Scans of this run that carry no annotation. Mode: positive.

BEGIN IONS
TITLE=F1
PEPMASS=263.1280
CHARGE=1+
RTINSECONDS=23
95.0849 24
133.1006 24
135.1166 26
161.0952 26
175.1115 31
189.0905 30
189.1267 27
189.1633 36
203.0698 37
203.1059 100
203.1422 46
203.1790 31
217.0853 26
217.1215 67
217.1582 27
231.1003 37
231.1373 30
231.1732 27
245.0787 27
245.1158 82
245.1523 63
245.2258 31
END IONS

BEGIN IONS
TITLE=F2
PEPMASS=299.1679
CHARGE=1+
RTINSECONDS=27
57.0695 12
69.0694 4
71.0851 18
83.0850 5
85.1007 19
91.0537 37
95.0849 5
97.1005 5
103.0748 10
105.0694 8
117.0904 5
119.0847 5
159.0103 10
177.0207 6
185.0258 7
239.1068 6
239.1428 5
253.1586 7
253.1942 9
281.1169 7
281.1533 17
299.1634 100
END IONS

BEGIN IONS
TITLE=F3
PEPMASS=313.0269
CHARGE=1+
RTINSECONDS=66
163.0274 2
181.0381 2
189.0428 1
207.0535 7
231.0535 3
233.0691 58
249.0638 1
251.0797 45
274.0961 1
313.0258 100
END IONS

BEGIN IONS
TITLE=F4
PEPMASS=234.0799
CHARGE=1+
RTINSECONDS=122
84.0439 5
88.0752 15
102.0545 43
106.0860 3
112.0392 6
113.0591 6
128.0523 4
144.0651 87
160.0427 4
161.0694 5
163.0389 4
173.1169 13
174.0578 100
188.0729 21
188.1057 4
198.0907 3
206.0442 3
206.0793 6
216.0288 3
216.0632 7
216.1018 5
216.1384 4
END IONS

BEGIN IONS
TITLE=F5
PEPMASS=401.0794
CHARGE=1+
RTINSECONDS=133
233.0694 2
251.0799 1
277.0956 7
321.1216 93
322.1249 11
401.0783 100
END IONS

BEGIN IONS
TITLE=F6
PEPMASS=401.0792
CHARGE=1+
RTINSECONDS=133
233.0693 2
251.0800 1
277.0953 6
321.1214 92
322.1248 10
401.0780 100
END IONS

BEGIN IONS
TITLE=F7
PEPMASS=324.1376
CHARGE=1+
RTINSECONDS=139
102.0909 9
106.0646 44
128.0526 8
130.0681 10
134.0595 9
136.0614 11
147.0911 18
151.0860 28
160.0421 33
174.0578 54
175.0861 55
189.0686 36
191.0844 22
195.0874 21
261.1050 21
262.0891 14
264.1578 15
278.1345 9
279.1156 43
289.0994 8
306.1378 10
307.1100 100
END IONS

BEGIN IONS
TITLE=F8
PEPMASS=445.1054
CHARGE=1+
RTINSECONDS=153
233.0692 1
277.0955 2
321.1215 3
365.1476 62
366.1510 9
445.1042 100
END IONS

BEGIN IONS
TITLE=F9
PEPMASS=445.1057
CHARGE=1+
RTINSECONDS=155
233.0692 1
277.0954 2
321.1216 3
365.1477 62
366.1512 9
445.1043 100
END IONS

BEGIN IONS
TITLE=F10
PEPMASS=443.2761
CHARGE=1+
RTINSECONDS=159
144.0803 100
161.1066 32
425.1289 10
END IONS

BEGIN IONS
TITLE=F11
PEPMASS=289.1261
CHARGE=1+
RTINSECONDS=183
99.0436 3
128.0162 1
162.0546 1
229.0972 1
271.1077 1
272.2578 1
289.1291 100
END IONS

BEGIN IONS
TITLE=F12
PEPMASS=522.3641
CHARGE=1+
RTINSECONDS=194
135.1164 18
136.1197 2
152.1429 100
153.1463 12
END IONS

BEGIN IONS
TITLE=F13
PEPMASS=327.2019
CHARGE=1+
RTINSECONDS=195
89.0593 100
101.0595 42
115.0753 67
126.1442 36
131.0703 39
133.0858 100
170.0923 77
213.1228 36
243.1459 48
253.1551 88
267.1321 61
277.1527 39
283.1693 46
295.1294 49
309.0861 79
309.1186 31
309.1453 47
309.1836 80
END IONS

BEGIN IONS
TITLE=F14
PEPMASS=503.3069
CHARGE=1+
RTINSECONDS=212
84.0802 32
89.0591 100
133.0854 80
234.0726 31
259.1018 44
364.0151 42
389.4616 34
432.2541 30
485.1793 30
END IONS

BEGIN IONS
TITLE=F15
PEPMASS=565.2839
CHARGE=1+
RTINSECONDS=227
565.2813 100
END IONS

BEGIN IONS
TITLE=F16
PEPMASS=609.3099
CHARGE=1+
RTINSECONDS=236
609.3072 100
END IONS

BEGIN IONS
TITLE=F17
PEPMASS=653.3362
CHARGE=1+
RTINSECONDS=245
653.3328 100
END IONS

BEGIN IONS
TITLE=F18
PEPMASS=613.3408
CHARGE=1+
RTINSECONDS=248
613.3384 100
END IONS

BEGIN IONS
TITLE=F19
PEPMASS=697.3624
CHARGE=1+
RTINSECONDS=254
697.3591 100
END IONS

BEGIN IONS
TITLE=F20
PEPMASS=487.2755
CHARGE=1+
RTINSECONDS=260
50.9528 47
74.0015 34
84.0804 69
117.0541 89
128.0701 39
130.0861 100
131.8896 35
135.1223 34
137.0986 38
166.0382 33
173.1023 60
206.0267 37
244.9914 35
258.1879 40
261.9668 33
280.1526 82
309.8851 53
358.2205 39
361.1282 40
415.6798 43
469.2012 91
479.9939 52
END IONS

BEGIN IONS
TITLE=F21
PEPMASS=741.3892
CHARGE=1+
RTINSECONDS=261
741.3849 100
END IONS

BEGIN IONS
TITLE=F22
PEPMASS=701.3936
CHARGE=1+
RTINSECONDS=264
701.3905 100
END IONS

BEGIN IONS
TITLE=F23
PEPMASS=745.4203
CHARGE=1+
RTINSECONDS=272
745.4160 100
745.5298 4
745.5826 4
END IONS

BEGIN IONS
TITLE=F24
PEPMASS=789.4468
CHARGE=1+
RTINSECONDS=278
789.4421 100
END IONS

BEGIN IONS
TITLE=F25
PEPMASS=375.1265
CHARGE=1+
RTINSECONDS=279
375.1236 100
375.1602 25
END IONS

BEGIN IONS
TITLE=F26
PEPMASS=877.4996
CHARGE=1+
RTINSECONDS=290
877.4953 100
877.7081 3
END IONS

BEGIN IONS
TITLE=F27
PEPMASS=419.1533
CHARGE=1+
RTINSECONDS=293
419.1489 100
419.1872 11
END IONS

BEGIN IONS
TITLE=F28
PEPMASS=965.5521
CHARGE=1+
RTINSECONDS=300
965.5463 100
965.7106 5
965.7923 4
END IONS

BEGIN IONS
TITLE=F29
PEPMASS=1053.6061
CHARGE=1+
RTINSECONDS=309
1053.5990 100
1053.7894 5
1053.8777 5
END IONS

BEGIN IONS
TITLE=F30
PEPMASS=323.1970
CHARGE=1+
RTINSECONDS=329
83.0853 5
101.0594 3
117.0545 7
126.0910 76
131.0696 3
151.0385 4
166.0860 36
198.1121 8
206.1171 6
287.9989 4
291.1700 100
305.1508 5
308.0678 3
323.1988 75
END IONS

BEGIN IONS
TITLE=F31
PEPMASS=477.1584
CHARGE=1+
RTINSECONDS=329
477.1555 38
477.2263 100
END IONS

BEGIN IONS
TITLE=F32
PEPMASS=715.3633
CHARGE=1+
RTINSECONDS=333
216.1389 1
578.8934 1
715.3571 100
END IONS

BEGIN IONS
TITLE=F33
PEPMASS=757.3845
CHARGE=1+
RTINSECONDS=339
757.3772 100
END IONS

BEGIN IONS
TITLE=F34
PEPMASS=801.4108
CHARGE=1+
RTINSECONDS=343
801.4041 100
END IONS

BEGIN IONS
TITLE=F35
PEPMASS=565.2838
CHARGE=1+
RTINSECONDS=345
565.2070 11
565.2799 100
END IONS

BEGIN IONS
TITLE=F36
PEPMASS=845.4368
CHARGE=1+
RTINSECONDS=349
845.4288 100
END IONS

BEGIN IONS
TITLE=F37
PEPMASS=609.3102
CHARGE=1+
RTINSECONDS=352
608.2222 6
609.2294 17
609.3069 100
END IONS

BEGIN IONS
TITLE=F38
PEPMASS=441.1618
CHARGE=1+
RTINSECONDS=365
76.9164 7
149.9882 7
233.0963 7
242.1284 39
257.1265 9
288.1404 7
316.1647 100
367.2094 12
382.2090 9
424.2224 8
431.9957 15
433.0027 7
END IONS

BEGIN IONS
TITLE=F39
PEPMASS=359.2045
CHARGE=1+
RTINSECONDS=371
344.0885 1
359.2015 100
END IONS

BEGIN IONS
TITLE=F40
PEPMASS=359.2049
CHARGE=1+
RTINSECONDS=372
359.1666 26
359.2015 100
END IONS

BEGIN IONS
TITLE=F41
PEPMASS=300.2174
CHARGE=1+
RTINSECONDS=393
85.0280 7
99.0436 100
139.1117 2
158.1169 2
241.1431 32
268.2003 2
288.0005 2
300.2193 75
END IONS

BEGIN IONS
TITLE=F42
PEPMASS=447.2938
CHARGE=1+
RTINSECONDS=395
446.2815 15
447.2916 100
END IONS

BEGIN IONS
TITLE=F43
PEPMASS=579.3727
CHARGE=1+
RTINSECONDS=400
578.3583 19
579.3715 100
END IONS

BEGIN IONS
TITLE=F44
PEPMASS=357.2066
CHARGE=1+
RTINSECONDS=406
135.1163 17
164.0703 100
194.1166 30
211.1212 18
225.1380 32
283.1434 33
284.1510 13
297.1555 17
325.1544 14
END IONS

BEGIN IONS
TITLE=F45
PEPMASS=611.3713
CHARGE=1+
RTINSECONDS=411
359.1946 9
360.1984 18
361.2013 17
484.2789 9
485.2820 47
486.2851 100
611.3710 34
END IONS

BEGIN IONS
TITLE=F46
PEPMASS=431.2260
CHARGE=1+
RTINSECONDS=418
359.2030 44
431.2223 100
END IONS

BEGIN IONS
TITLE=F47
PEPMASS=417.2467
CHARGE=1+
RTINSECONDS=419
417.2076 32
417.2499 100
END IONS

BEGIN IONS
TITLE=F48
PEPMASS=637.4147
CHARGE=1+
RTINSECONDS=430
636.3994 18
637.4129 100
END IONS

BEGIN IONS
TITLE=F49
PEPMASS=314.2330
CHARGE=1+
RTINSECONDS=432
295.0171 100
END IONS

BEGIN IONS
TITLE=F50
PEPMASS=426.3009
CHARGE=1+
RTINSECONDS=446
90.0546 12
101.0592 5
115.0747 5
172.0961 7
213.1628 6
225.1626 4
227.1788 7
239.1780 5
283.1418 6
284.1510 8
309.2564 7
319.2417 23
337.2516 57
426.3038 100
END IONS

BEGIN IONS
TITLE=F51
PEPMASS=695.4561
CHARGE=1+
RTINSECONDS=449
695.4529 100
END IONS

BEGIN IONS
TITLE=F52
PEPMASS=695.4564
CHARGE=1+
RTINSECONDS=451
695.4539 100
END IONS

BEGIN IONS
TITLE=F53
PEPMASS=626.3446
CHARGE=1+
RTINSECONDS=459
260.1277 6
261.1310 6
302.1377 17
303.1414 17
326.1376 9
327.1415 10
341.1575 6
358.1638 71
359.1673 100
376.1746 6
377.1782 7
409.2126 5
410.2142 11
427.2211 5
428.2256 12
452.2244 7
456.2563 6
483.2481 6
484.2503 23
500.3020 8
501.3033 14
502.3096 11
END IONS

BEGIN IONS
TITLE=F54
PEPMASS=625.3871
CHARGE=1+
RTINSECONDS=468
180.1028 1
318.1881 1
373.2115 8
374.2144 20
375.2170 17
498.2934 7
499.2979 45
500.3008 100
625.3857 29
END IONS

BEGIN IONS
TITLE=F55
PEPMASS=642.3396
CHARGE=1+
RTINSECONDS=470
84.8638 1
103.0540 1
126.0909 2
206.1181 1
240.2297 1
276.1232 1
318.1316 3
355.2361 1
399.2260 6
413.2040 2
425.2037 1
431.2134 2
443.2164 100
457.2285 4
485.2266 24
517.2502 9
555.2640 2
556.2992 2
568.2999 26
569.2794 1
610.3099 7
642.3361 29
END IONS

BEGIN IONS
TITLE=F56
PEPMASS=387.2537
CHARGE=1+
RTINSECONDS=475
107.8697 100
END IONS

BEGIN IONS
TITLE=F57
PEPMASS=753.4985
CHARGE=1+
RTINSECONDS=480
753.4948 100
END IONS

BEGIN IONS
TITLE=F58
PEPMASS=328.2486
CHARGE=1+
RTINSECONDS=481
85.0279 1
99.0435 100
100.0471 2
158.1172 2
160.0963 7
171.0656 1
269.1740 26
270.1791 2
315.0820 1
324.7348 1
328.2502 72
END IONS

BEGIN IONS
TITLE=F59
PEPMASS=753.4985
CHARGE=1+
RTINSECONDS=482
753.4946 100
753.6633 3
END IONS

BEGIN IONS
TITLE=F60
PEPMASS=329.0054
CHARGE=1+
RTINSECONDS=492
58.9261 25
70.9372 30
122.8876 29
177.1347 31
187.7733 29
203.1163 54
204.1210 62
204.8040 28
242.8979 34
247.7652 29
254.2452 55
255.1122 53
291.0392 32
311.1674 40
311.2753 100
326.6751 30
END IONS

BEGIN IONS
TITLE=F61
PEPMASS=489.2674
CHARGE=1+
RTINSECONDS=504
489.2668 100
489.3333 12
END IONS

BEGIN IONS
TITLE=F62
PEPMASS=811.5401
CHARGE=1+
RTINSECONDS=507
811.5361 100
811.6667 4
811.7241 4
END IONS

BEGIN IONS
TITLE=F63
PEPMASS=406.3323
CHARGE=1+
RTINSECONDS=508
406.0678 73
406.1194 100
406.2027 58
406.2904 59
END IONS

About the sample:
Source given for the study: environmental samples
MS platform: LTQ Orbitrap Elite
Sample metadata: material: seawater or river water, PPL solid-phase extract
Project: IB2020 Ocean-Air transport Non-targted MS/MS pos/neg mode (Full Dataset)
